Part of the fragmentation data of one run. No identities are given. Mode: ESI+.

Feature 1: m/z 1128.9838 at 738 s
abundant (>30%)	466.5324	467.5350
less abundant (10-30%)	1128.9719
low abundance (<10%)	468.5335	294.9355	462.8382	362.9283	226.9497	685.4304

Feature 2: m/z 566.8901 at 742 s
abundant (>30%)	226.9510	362.9265	430.9139	158.9638	294.9377
less abundant (10-30%)	564.6169	530.5180	282.3120
low abundance (<10%)	79.9739	564.8591	520.5735	285.2948	510.5612	283.3196

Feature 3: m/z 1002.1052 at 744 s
abundant (>30%)	494.5645	522.5959	495.5710
less abundant (10-30%)	523.6027	226.9513	362.9223	430.9106	496.5810	702.8652
low abundance (<10%)	158.9605	524.5992	466.5318	770.8401	159.0033

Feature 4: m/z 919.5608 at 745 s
abundant (>30%)	919.5569	591.2580
less abundant (10-30%)	677.2965	592.2615	226.9483	430.9073	593.2629	531.2419	659.2811	476.2666
low abundance (<10%)	917.5422	413.2675	678.2863	838.8456

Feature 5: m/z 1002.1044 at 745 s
abundant (>30%)	522.5945	494.5644	495.5688	523.5984
less abundant (10-30%)	226.9505	362.9284	524.6090
low abundance (<10%)	430.9055	496.5677	495.0339	447.9128	525.6155	702.8552	532.8936

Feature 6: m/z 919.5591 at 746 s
abundant (>30%)	591.2616	919.5609	677.2871	592.2686	226.9508	531.2408	504.2516
less abundant (10-30%)	536.2360	593.2657	659.2814	789.9858	678.3095	851.7318	460.2114

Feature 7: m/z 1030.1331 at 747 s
abundant (>30%)	522.5967	523.5972
less abundant (10-30%)	226.9505	524.6020
low abundance (<10%)	362.9190	520.5684	852.3069	224.2541	614.5523	957.7173	531.5479	219.1128	890.1494

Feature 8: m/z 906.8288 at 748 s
abundant (>30%)	226.9505	903.5638	702.8621	904.5640
less abundant (10-30%)	634.8740	430.9135	158.9660	520.2393	607.2848	362.9247	770.8392	594.2801	498.9042	534.2471

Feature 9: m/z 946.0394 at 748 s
abundant (>30%)	466.5328	467.5358
less abundant (10-30%)	226.9467	468.5350
low abundance (<10%)	522.5899	943.5704	480.5130	699.2844	942.5197	941.5173	441.2941	438.5066	158.9829	482.5585

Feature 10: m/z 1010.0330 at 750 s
abundant (>30%)	502.4941	530.5248	226.9498	531.5301	508.5428	503.4965
less abundant (10-30%)	430.9140	504.5027	702.8730	1010.0284	158.9638	532.5355	466.5322	498.8957

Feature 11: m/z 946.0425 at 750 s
abundant (>30%)	466.5346	467.5373
less abundant (10-30%)	226.9516	468.5399
low abundance (<10%)	700.2839	430.9137	158.9631	480.5212	943.5664	212.2035	552.2247	482.5264	518.2426	464.0279

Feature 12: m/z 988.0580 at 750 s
abundant (>30%)	480.5132	508.5480	522.5955
less abundant (10-30%)	509.5493	481.5197	523.5999	226.9519	482.5307	430.9141	510.5510	478.4047	503.5142	495.5671	466.5319

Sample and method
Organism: Cyanobacteria
Instrument: maXis
Preparation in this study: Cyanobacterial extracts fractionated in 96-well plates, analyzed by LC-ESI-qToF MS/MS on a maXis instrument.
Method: LC-ESI-qToF MS/MS, maXis
Study: Cyanobacteria
